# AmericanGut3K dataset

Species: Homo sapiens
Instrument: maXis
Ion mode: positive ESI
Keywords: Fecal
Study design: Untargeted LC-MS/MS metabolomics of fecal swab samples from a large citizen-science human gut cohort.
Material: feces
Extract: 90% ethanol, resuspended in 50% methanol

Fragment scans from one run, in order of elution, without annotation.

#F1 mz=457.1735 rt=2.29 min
126.0528/76 | 128.0698/87 | 142.0893/104 | 142.1216/1000 | 151.1108/95
157.1026/68 | 164.1046/76 | 198.9605/87 | 219.0246/71 | 222.8858/93
322.7259/125 | 349.2997/104 | 352.8496/98 | 353.7351/90 | 355.2276/90
356.9987/68 | 393.1773/858 | 394.1691/210 | 395.1580/114 | 421.8441/93
426.9739/68 | 457.1754/515

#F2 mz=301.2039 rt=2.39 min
89.0590/194 | 133.0834/173 | 177.1108/96 | 195.1235/45 | 283.1742/1000
284.1777/98

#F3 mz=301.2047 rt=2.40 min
89.0587/278 | 133.0851/247 | 177.1112/125 | 195.1197/33 | 239.1440/35
283.1744/1000 | 284.1787/157

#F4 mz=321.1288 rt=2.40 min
261.1308/106 | 262.1332/35 | 319.1376/1000 | 321.1310/146

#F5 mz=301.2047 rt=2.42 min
89.0586/325 | 133.0850/306 | 177.1122/166 | 195.1189/54 | 239.1515/35
249.0540/33 | 283.1743/1000 | 284.1776/140 | 285.1764/41

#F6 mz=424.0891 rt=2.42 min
120.0828/90 | 139.0157/90 | 144.9858/97 | 155.0172/87 | 155.0391/890
156.0389/158 | 185.0042/77 | 189.0237/819 | 206.8714/94 | 222.1250/84
247.1030/100 | 259.0769/184 | 265.9746/81 | 307.1642/81 | 308.0738/100
312.1288/81 | 321.0221/81 | 337.0270/81 | 363.1147/139 | 407.1897/103
422.0692/81 | 424.0858/1000

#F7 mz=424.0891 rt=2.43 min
113.0164/91 | 144.0803/107 | 155.0364/613 | 156.0397/85 | 189.0244/344
222.1123/98 | 225.0844/116 | 229.1130/98 | 259.0771/317 | 294.1902/73
323.8874/101 | 335.2532/79 | 341.1542/94 | 343.0930/76 | 345.1050/79
345.1397/110 | 373.1207/94 | 406.1630/98 | 415.8080/94 | 421.8854/104
422.0667/259 | 424.0845/1000

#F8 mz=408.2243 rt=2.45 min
86.0563/38 | 111.0442/37 | 112.1105/35 | 126.1273/1000 | 127.1311/195
156.0399/44 | 162.0440/42 | 164.1041/35 | 172.1370/38 | 173.1381/58
275.1580/57 | 276.0493/49 | 321.9780/35 | 357.1273/38 | 357.2242/39
359.0316/42 | 359.2092/35 | 360.2203/35 | 365.1076/42 | 390.2103/48
392.1192/38 | 408.2213/441

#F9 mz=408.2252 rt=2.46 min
126.1267/1000 | 127.1307/76 | 359.2241/61 | 408.2240/127

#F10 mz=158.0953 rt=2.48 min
106.9885/64 | 115.9355/91 | 125.0054/427 | 128.9477/61 | 130.0634/70
132.0822/76 | 135.9430/70 | 146.9632/55 | 152.9968/79 | 158.0946/1000

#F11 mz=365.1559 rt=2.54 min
133.0850/40 | 305.1544/109 | 327.2013/49 | 363.1619/1000 | 365.1550/190

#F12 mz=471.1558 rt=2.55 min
132.0638/66 | 136.9225/38 | 138.0910/762 | 139.0952/85 | 142.1196/150
156.0961/106 | 157.1002/61 | 206.0573/39 | 223.1440/40 | 336.1769/40
366.0646/37 | 371.1348/82 | 375.1357/58 | 389.1453/553 | 390.1493/104
391.1323/135 | 407.1571/1000 | 408.1568/192 | 409.1584/291 | 410.1682/82
453.1465/45 | 471.1558/128

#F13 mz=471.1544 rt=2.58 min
86.0974/82 | 129.0988/80 | 138.0913/591 | 142.1225/117 | 143.1281/100
156.0990/95 | 168.9355/85 | 351.1568/120 | 361.1461/77 | 371.1422/77
389.1465/394 | 390.1490/90 | 391.1276/232 | 392.1006/117 | 405.1472/120
407.1556/1000 | 408.1525/170 | 409.1565/307 | 448.8770/110 | 453.1466/112
455.1422/80 | 471.1588/369

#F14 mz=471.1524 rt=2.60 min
126.0905/83 | 138.0910/589 | 139.0954/199 | 154.0856/414 | 155.0885/95
156.0976/77 | 183.1115/56 | 189.0296/48 | 190.9849/46 | 317.1266/74
387.1291/85 | 389.1427/320 | 390.1490/114 | 391.1466/142 | 405.1435/240
406.1499/60 | 407.1551/1000 | 408.1579/231 | 409.1596/209 | 453.1394/50
469.1381/82 | 471.1549/263

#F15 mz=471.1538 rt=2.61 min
126.0906/56 | 138.0910/297 | 140.1064/55 | 154.0852/256 | 156.1014/118
371.1409/57 | 387.1299/68 | 389.1467/263 | 390.1492/97 | 391.1494/56
405.1408/487 | 406.1450/175 | 407.1554/1000 | 408.1559/202 | 409.1572/217
410.1581/51 | 471.1514/213

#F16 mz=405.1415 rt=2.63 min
84.0808/1000 | 85.0852/68 | 138.0534/70 | 142.0878/73 | 154.0861/102
199.1075/75 | 200.1411/68 | 211.1153/73 | 218.0812/77 | 245.1638/84
245.1863/150 | 246.1190/129 | 246.1489/519 | 247.1520/279 | 263.1780/249
291.1833/150 | 309.1776/145 | 323.2026/181 | 360.2324/91 | 371.2143/82
383.0727/104 | 403.1602/104

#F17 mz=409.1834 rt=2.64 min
84.0801/120 | 116.0715/34 | 121.0246/30 | 129.0536/30 | 140.0254/31
142.0906/44 | 194.9999/34 | 243.1329/28 | 244.9950/33 | 246.1461/76
292.1713/35 | 295.1665/29 | 323.2003/34 | 342.0352/31 | 361.0759/31
373.1361/32 | 389.1564/31 | 401.9778/30 | 406.2176/40 | 407.1879/201
407.2355/453 | 409.1848/1000

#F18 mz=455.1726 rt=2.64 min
122.0939/107 | 136.0808/169 | 140.0739/141 | 140.1072/148 | 156.0997/1000
236.0618/117 | 251.0802/255 | 295.0116/103 | 303.1111/155 | 365.1490/248
373.1917/148 | 379.0254/117 | 381.4563/110 | 391.1610/283 | 392.1525/172
406.2286/100 | 407.1537/135 | 409.1745/689 | 410.1762/190 | 435.2370/241
453.1689/117 | 453.2337/141

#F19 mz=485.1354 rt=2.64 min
126.0930/80 | 136.0772/146 | 138.0899/249 | 154.0855/1000 | 155.0873/80
156.1005/73 | 199.1083/116 | 206.0582/64 | 240.1455/64 | 268.1094/62
317.1511/71 | 317.1862/75 | 327.2098/71 | 333.1190/82 | 387.1325/133
388.9622/65 | 389.1396/93 | 405.1408/456 | 406.1402/265 | 407.1459/245
483.3757/62 | 485.1367/234

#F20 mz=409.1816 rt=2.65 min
84.0802/62 | 85.0818/36 | 112.1134/44 | 196.1283/22 | 263.1785/21
264.1793/35 | 349.1809/47 | 371.2149/26 | 389.2188/23 | 406.2330/42
407.1873/634 | 407.2343/119 | 409.1848/1000

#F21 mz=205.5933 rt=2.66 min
84.0808/574 | 91.0524/228 | 92.0569/456 | 116.0720/846 | 117.0739/246
118.0775/162 | 126.0383/167 | 132.0975/149 | 139.0509/149 | 140.0405/153
156.0986/88 | 157.1059/118 | 160.0583/153 | 161.0647/1000 | 163.0316/408
163.0610/140 | 165.0603/110 | 173.1285/110 | 181.1205/588 | 183.0751/671
189.0398/114 | 201.1422/105

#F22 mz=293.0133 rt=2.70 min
145.0491/80 | 152.0612/61 | 163.1220/50 | 177.0172/48 | 180.9928/84
183.0851/89 | 186.8912/39 | 199.9592/48 | 205.0186/66 | 205.0764/70
213.9837/41 | 216.0085/55 | 234.9787/64 | 239.1226/36 | 258.0384/73
267.9179/70 | 269.1280/64 | 272.2671/95 | 279.9565/41 | 293.0160/1000

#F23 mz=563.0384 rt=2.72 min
271.0303/61 | 293.0138/1000 | 294.0143/105 | 295.0112/123 | 311.0233/32
344.9981/31

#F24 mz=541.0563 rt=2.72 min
156.0108/532 | 271.0317/1000 | 272.0334/121 | 273.0289/70

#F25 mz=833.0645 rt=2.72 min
293.0133/1000 | 294.0159/124 | 295.0099/98 | 311.0209/32 | 563.0414/145
564.0466/32 | 565.0343/39

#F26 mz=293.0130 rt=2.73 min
102.0913/125 | 137.9614/72 | 172.1498/49 | 179.0219/51 | 194.1379/61
197.0362/41 | 197.1473/41 | 202.1090/39 | 203.1170/43 | 227.9968/51
229.0761/51 | 241.0367/53 | 245.0814/51 | 246.0627/51 | 250.0495/35
251.0212/37 | 255.9124/47 | 277.0754/53 | 290.9094/39 | 293.0150/1000

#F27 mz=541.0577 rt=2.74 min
108.0442/51 | 147.1051/35 | 156.0105/394 | 158.0095/31 | 167.9403/44
228.1065/41 | 271.0304/1000 | 271.1229/31 | 272.0294/100 | 273.0280/136
291.0048/31 | 322.1072/37 | 342.0550/34 | 415.2737/31 | 420.9977/32
493.1999/31 | 493.2338/37 | 501.3531/36

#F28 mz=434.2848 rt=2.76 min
89.0589/373 | 90.0621/32 | 133.0852/407 | 177.1111/209 | 178.1137/38
221.1375/62 | 327.2005/33 | 415.2530/1000 | 416.2565/187 | 417.2602/50
432.2801/332

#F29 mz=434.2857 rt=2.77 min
89.0592/270 | 133.0851/331 | 177.1118/182 | 221.1365/57 | 371.2259/42
415.2531/1000 | 416.2550/207 | 417.2608/50 | 432.2806/311

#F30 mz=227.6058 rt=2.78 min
84.9597/160 | 105.9348/224 | 113.0383/328 | 126.0405/304 | 128.9460/216
129.0736/248 | 130.0421/320 | 139.0502/264 | 160.0569/280 | 161.0623/272
163.0282/368 | 169.0728/168 | 174.0730/296 | 179.0588/184 | 181.9340/176
181.9546/192 | 186.9591/256 | 195.0597/200 | 205.0940/1000 | 207.0567/992
208.0611/184 | 219.0549/240

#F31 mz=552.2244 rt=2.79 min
124.1125/198 | 146.0377/65 | 169.1332/135 | 170.1166/70 | 188.0490/63
203.1738/89 | 209.1654/198 | 231.9690/65 | 285.1514/65 | 318.1656/80
350.1865/70 | 375.1669/481 | 376.1694/220 | 377.1679/394 | 377.2170/70
387.9651/89 | 409.7344/77 | 431.9353/65 | 439.1653/1000 | 440.1701/92
441.1819/184 | 491.2269/99

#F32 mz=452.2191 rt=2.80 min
81.0332/38 | 100.0766/34 | 117.0776/47 | 164.1087/29 | 165.0845/31
168.0369/30 | 175.1025/31 | 183.0839/36 | 224.1773/37 | 251.0792/43
252.1569/33 | 267.0775/33 | 324.0164/32 | 338.9039/31 | 393.2106/541
394.1001/30 | 394.2116/157 | 395.2220/37 | 406.9876/52 | 412.8910/31
419.2986/36 | 452.2162/1000

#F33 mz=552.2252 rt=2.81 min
124.1102/301 | 125.1134/103 | 153.0133/55 | 209.1629/60 | 252.0626/70
272.1535/96 | 287.1474/53 | 301.1725/58 | 313.2109/70 | 317.9652/55
374.7735/62 | 375.1687/501 | 376.1664/116 | 377.1655/263 | 439.1683/1000
440.1673/214 | 441.1674/190 | 487.9615/79 | 488.2263/75 | 518.9370/63
549.3002/68 | 552.2247/62

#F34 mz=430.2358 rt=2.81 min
87.0435/44 | 89.0605/398 | 103.0358/95 | 128.1070/46 | 129.1087/87
133.0845/447 | 134.0779/34 | 175.0917/54 | 177.1112/204 | 191.0944/64
221.1446/121 | 239.1503/49 | 240.9579/35 | 297.1933/37 | 327.1940/46
371.2355/88 | 383.2242/52 | 394.2337/43 | 415.2071/56 | 415.2539/1000
416.2582/153 | 430.2374/68

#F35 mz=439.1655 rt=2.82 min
124.1115/262 | 125.1175/50 | 169.1330/40 | 209.1653/77 | 287.1535/38
375.1675/437 | 376.1753/89 | 377.1637/117 | 437.2357/1000 | 439.1668/297

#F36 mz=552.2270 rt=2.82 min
124.1115/375 | 169.1327/135 | 208.1564/149 | 209.1691/108 | 234.0556/98
289.1498/92 | 331.1825/78 | 356.9897/80 | 359.1620/151 | 361.1606/85
375.1667/1000 | 375.4618/92 | 376.1695/268 | 377.1613/233 | 378.1817/85
385.1819/69 | 405.1162/76 | 439.1628/897 | 440.1716/240 | 441.1661/410
490.1998/92 | 549.1091/69

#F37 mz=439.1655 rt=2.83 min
82.0636/52 | 124.1118/724 | 125.1201/33 | 126.1264/50 | 169.1312/83
209.1607/52 | 243.1310/52 | 252.0596/87 | 287.1518/38 | 289.1476/37
331.1768/46 | 333.1826/54 | 341.1596/35 | 359.1726/67 | 361.1732/51
375.1692/1000 | 376.1693/237 | 377.1651/255 | 378.1640/62 | 393.1475/33
437.2339/984 | 439.1656/919

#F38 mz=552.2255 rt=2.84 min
124.1097/175 | 126.1240/84 | 183.0583/39 | 189.0995/42 | 209.1609/52
235.9893/39 | 253.0639/53 | 315.0179/43 | 315.1610/39 | 349.1734/50
359.1730/116 | 375.1681/896 | 376.1656/234 | 377.1284/39 | 377.1655/153
378.1689/87 | 439.1684/1000 | 440.1755/230 | 441.1656/237 | 451.1320/39
477.9783/48 | 552.2328/76

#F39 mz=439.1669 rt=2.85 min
92.8685/48 | 124.1109/935 | 125.1166/63 | 147.0936/48 | 169.1357/82
180.0070/45 | 193.1339/49 | 209.1633/84 | 245.1207/74 | 263.1386/49
287.1478/84 | 289.1446/49 | 299.1469/61 | 351.0874/50 | 360.1756/57
375.1122/83 | 375.1681/914 | 376.1740/261 | 377.1685/234 | 393.1423/48
437.2337/706 | 439.1650/1000

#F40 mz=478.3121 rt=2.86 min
87.0432/42 | 89.0593/450 | 133.0856/468 | 134.0871/31 | 177.1111/207
221.1362/87 | 265.1636/37 | 415.2513/36 | 459.2801/1000 | 460.2834/247
461.2858/68 | 476.3057/520 | 478.3099/44

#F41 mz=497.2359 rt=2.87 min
89.0594/21 | 133.0823/21 | 181.0472/22 | 200.9715/19 | 214.0974/21
219.1172/33 | 274.1092/23 | 306.1005/26 | 319.1151/22 | 324.1313/29
354.9798/19 | 367.1917/25 | 372.1898/36 | 411.2162/22 | 437.9719/27
450.9992/20 | 452.0388/19 | 462.9174/21 | 494.3294/25 | 495.1909/36
495.2435/187 | 497.2365/1000

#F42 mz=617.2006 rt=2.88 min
243.9385/400 | 245.9375/754 | 246.9186/288 | 247.9335/244 | 267.9414/238
274.9302/303 | 285.9506/284 | 287.9490/497 | 289.9404/328 | 290.9272/396
309.9509/297 | 331.9520/302 | 351.9622/268 | 391.9753/221 | 393.9700/640
413.9767/379 | 415.9700/275 | 455.9848/459 | 475.9940/276 | 477.9915/302
540.0038/1000 | 558.0137/288

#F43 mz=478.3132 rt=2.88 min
89.0589/384 | 133.0846/483 | 134.0877/41 | 177.1118/224 | 221.1369/67
265.1670/37 | 327.2021/30 | 371.2270/33 | 459.2797/1000 | 460.2826/231
461.2857/70 | 476.3058/500

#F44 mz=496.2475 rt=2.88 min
132.0673/34 | 136.0389/54 | 155.0728/70 | 162.0848/36 | 179.0955/41
229.9226/37 | 238.0919/38 | 262.0277/45 | 266.9089/46 | 275.1436/47
284.0852/38 | 292.0815/40 | 305.1435/42 | 306.1404/37 | 355.0323/36
385.1302/43 | 437.2374/628 | 438.2365/120 | 450.3000/51 | 455.1664/42
457.1638/73 | 496.2471/1000

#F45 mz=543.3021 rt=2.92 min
89.0578/364 | 111.0474/139 | 117.0964/117 | 133.0857/108 | 155.0708/188
177.1094/225 | 189.0850/179 | 199.0950/145 | 213.1098/114 | 243.1201/259
261.1287/198 | 262.1444/161 | 305.1573/219 | 375.1676/142 | 383.1183/117
455.2453/241 | 469.0541/136 | 488.1610/111 | 492.9207/114 | 497.2382/130
499.2745/127 | 543.3050/1000

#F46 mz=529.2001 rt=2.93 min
128.1092/70 | 187.1457/52 | 208.0279/50 | 209.1656/50 | 214.1429/1000
215.1552/64 | 216.1434/48 | 267.1168/50 | 312.0862/56 | 329.1368/62
348.1608/76 | 375.1703/76 | 377.1819/97 | 379.9855/64 | 394.1850/56
422.9308/56 | 452.0350/60 | 465.1988/736 | 466.2025/130 | 467.2038/329
468.2021/76 | 529.1960/535

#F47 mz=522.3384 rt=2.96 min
87.0432/33 | 89.0590/426 | 133.0851/510 | 134.0895/40 | 177.1114/229
221.1358/61 | 265.1633/34 | 309.1920/38 | 415.2527/32 | 503.3067/1000
504.3098/245 | 505.3113/82 | 520.3322/959 | 522.3363/44

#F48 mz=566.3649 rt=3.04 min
87.0430/33 | 89.0595/328 | 133.0852/405 | 177.1114/158 | 221.1377/37
547.3322/616 | 548.3371/147 | 549.3358/35 | 564.3582/1000 | 566.3685/64

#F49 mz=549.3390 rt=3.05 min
87.0436/45 | 89.0591/623 | 90.0627/34 | 131.0696/57 | 133.0851/885
134.0897/43 | 175.0956/42 | 177.1110/624 | 178.1130/48 | 221.1384/152
265.1630/115 | 283.1714/51 | 309.1910/41 | 327.1991/33 | 353.2157/55
397.2405/43 | 459.2816/41 | 503.3063/67 | 529.3212/41 | 547.3323/1000
549.3357/61

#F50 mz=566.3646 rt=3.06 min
87.0420/31 | 89.0590/383 | 133.0848/370 | 177.1105/152 | 547.3317/720
548.3353/194 | 549.3360/35 | 564.3586/1000 | 566.3648/71

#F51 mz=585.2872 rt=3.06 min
519.2055/39 | 525.2858/74 | 583.2930/1000 | 585.2909/638

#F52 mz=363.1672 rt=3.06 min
112.1106/761 | 113.1156/55 | 115.9584/62 | 127.1277/76 | 133.0941/55
146.0335/73 | 197.0269/73 | 206.1103/66 | 216.0796/55 | 224.0611/69
252.0645/154 | 253.1016/192 | 257.1267/62 | 276.0219/57 | 291.0199/57
329.1089/140 | 331.1191/69 | 337.8881/55 | 339.2195/62 | 360.7051/62
361.1701/76 | 363.1646/1000

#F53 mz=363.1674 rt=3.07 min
112.1119/1000 | 113.1156/139 | 115.0340/41 | 135.0797/44 | 145.0988/41
202.0658/53 | 206.0534/67 | 210.0976/46 | 224.0662/79 | 226.0603/43
252.0632/208 | 253.0931/62 | 269.0973/75 | 304.1370/61 | 315.1011/49
317.0710/46 | 341.2015/47 | 345.1638/84 | 353.1571/47 | 354.9621/46
361.1210/49 | 363.1675/901

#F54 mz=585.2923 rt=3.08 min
525.2871/127 | 583.2924/1000 | 585.2902/156

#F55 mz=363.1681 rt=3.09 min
112.1118/1000 | 113.1156/38 | 125.0564/36 | 133.0198/34 | 135.0149/42
148.0332/38 | 152.0782/34 | 158.1233/49 | 184.9845/36 | 189.0266/34
210.1178/34 | 214.1403/43 | 224.0671/36 | 226.0700/43 | 250.9393/39
252.0583/43 | 253.1108/36 | 287.1580/38 | 324.0135/39 | 329.1149/53
331.1311/38 | 363.1663/754

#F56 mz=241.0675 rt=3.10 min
85.0638/39 | 140.9908/42 | 159.0641/267 | 177.0136/30 | 178.0964/37
181.0462/437 | 213.0126/42 | 216.9719/34 | 221.9179/29 | 222.9390/34
236.0840/54 | 237.0320/74 | 241.0696/1000

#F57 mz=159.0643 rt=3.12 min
99.0420/252 | 112.0065/86 | 115.0524/74 | 117.9511/68 | 124.9982/52
125.0696/77 | 126.9532/111 | 134.9849/83 | 146.9585/80 | 150.0040/86
156.0364/117 | 159.0653/1000

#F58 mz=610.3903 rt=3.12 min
89.0591/261 | 133.0851/251 | 177.1122/100 | 591.3590/402 | 592.3627/92
608.3857/1000 | 610.3934/74

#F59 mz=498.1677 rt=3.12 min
139.1220/85 | 183.1114/647 | 184.1200/75 | 184.1317/105 | 186.1279/37
208.0645/32 | 229.1143/55 | 278.0321/35 | 337.1726/31 | 362.1533/76
364.1443/45 | 373.1470/62 | 375.1659/46 | 377.1586/44 | 391.1611/70
392.1639/73 | 420.1190/35 | 434.1679/1000 | 435.1751/185 | 436.1674/262
437.1847/65 | 495.2760/83

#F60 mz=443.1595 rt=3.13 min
112.1114/630 | 113.1141/33 | 126.1259/61 | 146.0376/23 | 180.0641/19
224.0698/59 | 252.0642/24 | 304.0627/37 | 341.2374/20 | 363.1656/387
364.1676/98 | 365.1664/140 | 377.1845/52 | 378.1839/28 | 379.1557/27
379.1825/22 | 438.4611/19 | 441.1370/20 | 441.1694/41 | 443.1611/1000

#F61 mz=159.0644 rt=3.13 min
100.1038/51 | 100.9107/65 | 106.9915/96 | 114.9778/71 | 116.9864/79
124.9983/127 | 128.9553/79 | 135.9347/74 | 136.9548/91 | 146.9631/105
156.0396/105 | 159.0641/1000

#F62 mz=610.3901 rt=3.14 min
89.0593/231 | 133.0856/214 | 177.1111/107 | 221.1381/35 | 591.3580/463
592.3610/105 | 608.3853/1000 | 610.3950/59

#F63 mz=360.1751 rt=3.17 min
89.0608/38 | 90.0646/28 | 114.0990/16 | 116.0684/14 | 133.0859/33
138.0193/14 | 143.0662/37 | 164.0770/22 | 183.0761/19 | 193.0677/16
200.0933/17 | 204.1515/23 | 215.1209/15 | 219.1301/17 | 223.0933/18
233.0774/16 | 292.0067/31 | 337.6531/17 | 349.6784/33 | 350.6857/22
357.6746/44 | 360.1740/1000
